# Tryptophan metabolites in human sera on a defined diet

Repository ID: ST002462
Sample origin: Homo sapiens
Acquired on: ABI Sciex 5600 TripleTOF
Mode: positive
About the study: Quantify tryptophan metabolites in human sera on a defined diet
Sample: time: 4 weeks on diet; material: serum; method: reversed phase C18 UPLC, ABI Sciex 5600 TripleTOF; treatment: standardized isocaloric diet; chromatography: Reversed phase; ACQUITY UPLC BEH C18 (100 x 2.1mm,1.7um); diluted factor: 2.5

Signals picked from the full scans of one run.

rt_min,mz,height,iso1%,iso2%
11.42,397.267,2.4e2,-,-
11.42,267.233,1.8e2,-,-
11.42,411.281,1.6e2,-,-
11.46,311.178,4.2e2,-,-
11.50,269.206,2.4e2,-,-
11.50,287.219,2.1e2,-,-
11.50,429.424,1.0e2,-,-
11.54,387.282,4.5e2,-,-
11.54,301.178,3.6e2,-,-
11.54,419.277,2.5e2,-,-
11.54,167.124,2.3e2,-,-
11.54,214.112,2.2e2,-,-
11.58,428.373,8.6e1,-,-
11.58,372.146,8.0e1,-,-
11.58,74.065,6.7e1,-,-
11.62,333.261,4.0e2,-,-
11.62,281.204,3.6e2,-,-
11.62,276.264,3.6e2,-,-
11.65,431.309,5.8e2,-,-
11.65,137.109,6.7e1,-,-
11.65,85.947,5.7e1,-,-
11.69,175.165,5.6e2,-,-
11.69,295.184,3.5e2,-,-
11.69,221.141,1.7e2,-,-
11.69,265.173,1.3e2,-,-
11.69,151.163,1.0e2,-,-
11.73,266.202,5.8e2,-,-
11.73,237.173,4.8e2,-,-
11.73,53.847,1.1e2,-,-
11.73,253.171,8.3e1,-,-
11.73,107.094,6.8e1,-,-
11.77,278.279,6.9e2,-,-
11.77,332.320,3.8e2,-,-
11.77,305.194,3.7e2,-,-
11.77,329.234,3.7e2,-,-
11.77,351.344,3.0e2,-,-
11.77,392.333,2.6e2,-,-
11.77,335.223,2.6e2,-,-
11.77,477.362,2.6e2,-,-
11.77,301.108,2.2e2,-,-
11.77,414.317,2.1e2,-,-
11.77,337.199,1.7e2,-,-
11.77,267.185,1.4e2,-,-
11.77,275.218,1.3e2,-,-
11.77,209.176,1.2e2,-,-
11.77,223.157,1.2e2,-,-
11.77,367.214,9.7e1,-,-
11.81,314.180,6.6e2,-,-
11.81,475.347,2.0e2,-,-
11.81,421.355,1.6e2,-,-
11.85,195.091,5.9e2,-,-
11.85,499.313,4.9e2,-,-
11.85,381.228,4.5e2,-,-
11.85,223.193,3.9e2,-,-
11.85,241.133,3.3e2,-,-
11.85,141.972,3.3e2,-,-
11.85,274.119,2.9e2,-,-
11.85,416.265,2.7e2,-,-
11.85,205.179,2.0e2,-,-
11.85,331.308,2.0e2,-,-
11.85,355.154,1.9e2,-,-
11.88,253.207,4.7e2,-,-
11.88,139.125,3.8e2,-,-
11.88,292.260,3.1e2,-,-
11.88,381.357,1.8e2,-,-
11.92,455.319,3.3e2,-,-
11.92,279.124,2.8e2,-,-
11.92,335.280,2.8e2,-,-
11.92,223.088,2.7e2,-,-
11.92,349.226,2.7e2,-,-
11.92,187.167,2.4e2,-,-
11.92,381.278,2.3e2,-,-
11.92,377.276,2.3e2,-,-
11.92,444.337,2.2e2,-,-
11.92,331.249,2.1e2,-,-
11.92,265.136,1.7e2,-,-
11.92,453.261,1.5e2,-,-
11.92,363.223,1.3e2,-,-
11.92,159.979,9.6e1,-,-
11.96,240.222,4.1e2,-,-
11.96,193.142,4.1e2,-,-
11.96,365.235,3.2e2,-,-
11.96,325.237,1.2e2,-,-
12.00,255.187,6.1e2,-,-
12.00,299.173,5.3e2,-,-
12.00,277.172,4.8e2,-,-
12.00,195.158,2.0e2,-,-
12.00,269.166,2.0e2,-,-
12.00,249.137,1.6e2,-,-
12.00,366.184,1.2e2,-,-
12.04,338.233,4.4e2,-,-
12.04,225.174,3.9e2,-,-
12.04,358.250,1.5e2,-,-
12.04,199.115,1.4e2,-,-
12.08,213.169,3.5e2,-,-
12.08,290.242,1.5e2,-,-
12.11,413.313,6.1e2,-,-
12.11,475.254,4.4e2,-,-
12.11,121.111,4.0e2,-,-
12.11,367.254,2.8e2,-,-
12.11,327.116,1.5e2,-,-
12.11,267.152,1.0e2,-,-
12.15,423.291,6.4e2,-,-
12.15,239.190,4.1e2,-,-
12.15,241.138,4.1e2,-,-
12.15,301.176,3.4e2,-,-
12.15,351.297,2.7e2,-,-
12.15,397.227,2.0e2,-,-
12.15,309.203,2.0e2,-,-
12.15,224.093,1.8e2,-,-
12.15,311.185,1.8e2,-,-
12.15,241.279,1.7e2,-,-
12.15,97.072,8.9e1,-,-
12.15,133.112,8.3e1,-,-
12.19,359.282,6.1e2,-,-
12.19,392.328,4.5e2,-,-
12.19,260.196,3.0e2,-,-
12.19,237.211,2.5e2,-,-
12.19,353.198,2.1e2,-,-
12.19,295.223,1.3e2,-,-
12.23,323.220,6.8e2,-,-
12.23,179.161,6.5e2,-,-
12.23,348.256,6.4e2,-,-
12.23,289.172,5.1e2,-,-
12.23,251.190,4.7e2,-,-
12.23,283.221,4.0e2,-,-
12.23,313.182,3.9e2,-,-
12.23,234.116,3.7e2,-,-
12.23,150.142,3.4e2,-,-
12.23,136.125,3.0e2,-,-
12.23,123.092,2.8e2,-,-
12.23,337.236,2.4e2,-,-
12.23,143.972,2.4e2,-,-
12.23,181.139,2.4e2,-,-
12.23,95.093,2.3e2,-,-
12.23,207.159,1.9e2,-,-
12.23,315.215,1.6e2,-,-
12.23,94.073,1.5e2,-,-
12.23,147.129,1.2e2,-,-
12.23,138.992,1.2e2,-,-
12.23,410.300,8.9e1,-,-
12.27,313.291,6.6e2,-,-
12.27,335.164,6.1e2,-,-
12.27,381.328,4.8e2,-,-
12.27,425.361,3.4e2,-,-
12.27,333.259,3.2e2,-,-
12.27,398.359,3.2e2,-,-
12.27,311.274,1.7e2,-,-
12.27,395.377,1.6e2,-,-
12.27,411.288,1.5e2,-,-
12.27,267.189,1.4e2,-,-
12.31,383.287,6.8e2,-,-
12.31,305.194,3.5e2,-,-
12.31,273.198,2.8e2,-,-
12.31,382.336,2.8e2,-,-
12.31,239.115,2.6e2,-,-
12.31,140.082,2.2e2,-,-
12.31,261.248,2.2e2,-,-
12.31,396.320,1.9e2,-,-
12.31,200.186,1.8e2,-,-
12.31,213.134,1.8e2,-,-
12.31,380.290,1.6e2,-,-
12.31,395.249,1.5e2,-,-
12.31,239.263,1.2e2,-,-
12.31,107.094,1.1e2,-,-
12.34,484.354,4.5e2,-,-
12.34,308.256,4.0e2,-,-
12.34,418.306,3.3e2,-,-
12.34,69.998,2.9e2,-,-
12.34,442.390,2.6e2,-,-
12.34,373.230,2.2e2,-,-
12.34,423.250,1.8e2,-,-
12.34,341.232,1.2e2,-,-
12.38,265.169,7.9e1,-,-
12.42,171.119,6.6e2,-,-
12.42,213.171,5.2e2,-,-
12.42,448.349,4.0e2,-,-
12.42,215.149,3.4e2,-,-
12.42,266.242,3.3e2,-,-
12.42,114.101,2.8e2,-,-
12.42,306.238,2.7e2,-,-
12.42,69.049,2.7e2,-,-
12.42,179.124,2.2e2,-,-
12.42,118.133,1.3e2,-,-
12.50,207.196,3.8e2,-,-
12.50,309.241,2.7e2,-,-
12.50,367.262,2.5e2,-,-
12.50,395.288,1.9e2,-,-
12.50,372.229,1.9e2,-,-
12.50,355.153,1.4e2,-,-
12.54,360.696,3.5e2,-,-
12.54,409.316,3.4e2,-,-
12.54,307.189,3.0e2,-,-
12.54,189.183,2.7e2,-,-
12.54,135.129,2.2e2,-,-
12.54,351.219,2.0e2,-,-
12.54,276.261,1.9e2,-,-
12.54,123.128,1.5e2,-,-
12.54,81.075,1.1e2,-,-
12.57,281.204,5.9e2,-,-
12.57,53.016,4.1e2,-,-
12.57,153.142,2.6e2,-,-
12.57,364.254,1.7e2,-,-
12.57,123.109,1.3e2,-,-
12.65,382.267,2.4e2,-,-
12.65,381.323,1.5e2,-,-
12.65,335.224,1.3e2,-,-
12.69,366.268,6.6e2,-,-
12.69,370.301,6.1e2,43,-
12.69,217.129,5.9e2,-,-
12.69,126.972,4.8e2,-,-
12.69,398.810,4.8e2,-,-
12.69,319.227,4.6e2,-,-
12.69,124.098,4.2e2,-,-
12.69,223.193,4.1e2,-,-
12.69,341.133,4.1e2,-,-
12.69,173.096,4.0e2,-,-
12.69,108.090,3.9e2,-,-
12.69,293.208,3.8e2,-,-
12.69,275.194,3.8e2,-,-
12.69,305.191,3.6e2,-,-
12.69,393.347,3.1e2,-,-
12.69,221.138,3.0e2,-,-
12.69,337.205,2.9e2,-,-
12.69,165.107,2.9e2,-,-
12.69,301.180,2.8e2,-,-
12.69,221.174,2.5e2,-,-
12.69,333.207,2.5e2,-,-
12.69,377.784,2.3e2,-,-
12.69,407.291,1.9e2,-,-
12.69,327.116,1.9e2,-,-
12.69,235.158,1.8e2,-,-
12.69,237.134,1.8e2,-,-
12.69,153.106,1.5e2,-,-
12.69,222.171,1.4e2,-,-
12.69,169.139,1.4e2,-,-
12.73,351.324,6.8e2,35,-
12.73,348.254,6.2e2,-,-
12.73,295.271,5.7e2,-,-
12.73,436.335,2.8e2,-,-
12.73,330.300,2.7e2,-,-
12.77,262.281,4.4e2,-,-
12.77,220.136,3.1e2,-,-
12.77,451.284,2.5e2,-,-
12.77,315.253,2.3e2,-,-
12.77,212.188,1.3e2,-,-
12.80,436.394,2.6e2,-,-
12.80,327.253,2.1e2,-,-
12.80,271.294,1.7e2,-,-
12.84,354.302,5.5e2,-,-
12.84,471.353,5.5e2,-,-
12.84,271.220,3.3e2,-,-
12.84,332.318,2.7e2,-,-
12.84,313.179,2.5e2,-,-
12.84,446.374,2.3e2,-,-
12.84,409.268,2.1e2,-,-
12.84,326.270,1.9e2,-,-
12.88,279.263,7.0e2,-,-
12.88,439.378,6.7e2,-,-
12.88,456.407,5.6e2,26,-
12.88,483.412,3.7e2,-,-
12.88,359.367,3.6e2,-,-
12.88,189.132,3.4e2,-,-
12.88,333.242,2.4e2,-,-
12.88,263.191,2.3e2,-,-
12.88,373.351,1.8e2,-,-
12.88,181.104,1.4e2,-,-
12.92,455.317,3.8e2,-,-
12.92,495.317,3.8e2,-,-
12.92,349.227,2.7e2,-,-
12.92,396.291,2.5e2,-,-
12.92,393.264,1.8e2,-,-
12.92,242.310,1.4e2,-,-
12.92,338.208,8.6e1,-,-
12.96,429.358,4.5e2,-,-
12.96,380.322,3.8e2,-,-
12.96,269.204,3.5e2,-,-
12.96,251.227,2.5e2,-,-
12.96,454.344,2.4e2,-,-
12.96,441.352,2.0e2,-,-
12.96,321.284,2.0e2,-,-
12.96,421.816,1.5e2,-,-
12.96,255.186,1.4e2,-,-
12.96,183.155,1.3e2,-,-
12.96,283.296,8.4e1,-,-
13.00,275.230,2.8e2,-,-
13.00,355.333,2.3e2,-,-
13.00,351.219,2.1e2,-,-
13.00,186.168,1.9e2,-,-
13.00,413.830,1.7e2,-,-
13.00,399.291,1.7e2,-,-
13.00,239.262,1.6e2,-,-
13.00,215.203,1.5e2,-,-
13.03,221.213,4.9e2,-,-
13.03,425.266,4.0e2,-,-
13.03,125.107,4.0e2,-,-
13.03,343.826,3.6e2,-,-
13.03,460.346,3.2e2,-,-
13.03,407.375,3.1e2,-,-
13.03,361.238,3.1e2,-,-
13.03,448.345,2.8e2,-,-
13.03,213.170,2.2e2,-,-
13.03,149.146,1.5e2,-,-
13.07,392.333,6.5e2,-,-
13.07,445.419,3.0e2,-,-
13.07,250.244,2.5e2,-,-
13.07,355.148,1.8e2,-,-
13.07,375.258,1.6e2,-,-
13.07,393.311,1.3e2,-,-
13.11,291.190,5.4e2,-,-
13.11,335.260,4.3e2,-,-
13.11,444.850,3.7e2,-,-
13.11,369.278,2.2e2,-,-
13.11,404.321,1.9e2,-,-
13.11,365.275,1.6e2,-,-
13.11,188.073,1.1e2,-,-
13.15,249.211,6.9e2,-,-
13.15,423.286,3.4e2,-,-
13.15,339.299,2.8e2,-,-
13.15,227.225,2.4e2,-,-
13.15,436.394,2.0e2,-,-
13.15,422.317,1.9e2,-,-
13.15,301.173,1.3e2,-,-
13.15,344.325,1.2e2,-,-
13.15,234.116,9.4e1,-,-
13.19,359.264,5.7e2,-,-
13.19,279.226,4.3e2,-,-
13.19,422.832,4.0e2,78,-
13.19,392.303,3.7e2,-,-
13.19,243.185,3.6e2,-,-
13.19,399.315,3.6e2,-,-
13.19,425.816,3.6e2,-,-
13.19,237.172,3.2e2,-,-
13.19,403.798,3.1e2,-,-
13.19,436.336,2.9e2,-,-
13.19,111.126,2.6e2,-,-
13.19,414.821,1.7e2,-,-
13.19,356.838,1.6e2,-,-
13.19,372.364,1.5e2,-,-
13.19,225.209,1.4e2,-,-
13.23,322.311,5.6e2,-,-
13.23,362.310,5.5e2,-,-
13.23,430.430,4.8e2,-,-
13.23,340.324,4.5e2,-,-
13.23,329.267,2.8e2,-,-
13.23,400.818,2.6e2,-,-
13.23,432.443,2.4e2,-,-
13.23,255.223,2.3e2,-,-
13.23,395.252,2.2e2,-,-
13.23,359.336,1.8e2,-,-
13.23,253.170,1.4e2,-,-
13.26,409.305,1.7e2,-,-
13.26,273.199,1.4e2,-,-
13.26,449.419,1.4e2,-,-
13.26,371.291,1.1e2,-,-
13.30,239.190,5.7e2,-,-
13.30,383.351,5.1e2,-,-
13.30,421.390,2.6e2,-,-
13.30,433.418,1.4e2,-,-
13.30,279.221,1.1e2,-,-
13.34,461.346,5.2e2,-,-
13.34,243.237,3.9e2,-,-
13.34,125.107,3.6e2,-,-
13.34,365.236,1.7e2,-,-
13.34,282.280,1.6e2,-,-
13.34,406.387,1.5e2,-,-
13.38,271.292,6.9e2,28,-
13.38,495.891,5.9e2,-,-
13.38,393.340,3.5e2,-,-
13.38,307.223,3.0e2,-,-
13.38,323.258,2.6e2,-,-
13.38,303.260,1.8e2,-,-
13.38,321.241,1.7e2,-,-
13.38,347.260,1.6e2,-,-
13.38,311.186,1.5e2,-,-
13.38,259.196,1.3e2,-,-
13.42,465.362,6.6e2,63,-
13.42,480.364,5.1e2,-,-
13.42,440.322,4.2e2,-,-
13.42,356.335,3.5e2,-,-
13.42,487.878,3.0e2,-,-
13.42,263.230,2.6e2,-,-
13.42,484.898,2.2e2,-,-
13.42,414.280,1.5e2,-,-
13.42,136.074,1.3e2,-,-
13.42,209.176,1.1e2,-,-
13.46,281.203,4.6e2,-,-
13.46,399.816,4.6e2,-,-
13.46,421.823,2.4e2,-,-
13.46,361.278,1.9e2,-,-
13.46,422.817,1.6e2,-,-
13.46,301.178,1.5e2,-,-
13.46,310.237,1.5e2,-,-
13.46,370.354,1.4e2,-,-
13.46,420.368,1.1e2,-,-
13.49,277.246,6.8e2,-,-
13.49,366.341,6.1e2,-,-
13.49,377.297,5.9e2,-,-
13.49,276.262,4.8e2,-,-
13.49,52.021,4.4e2,-,-
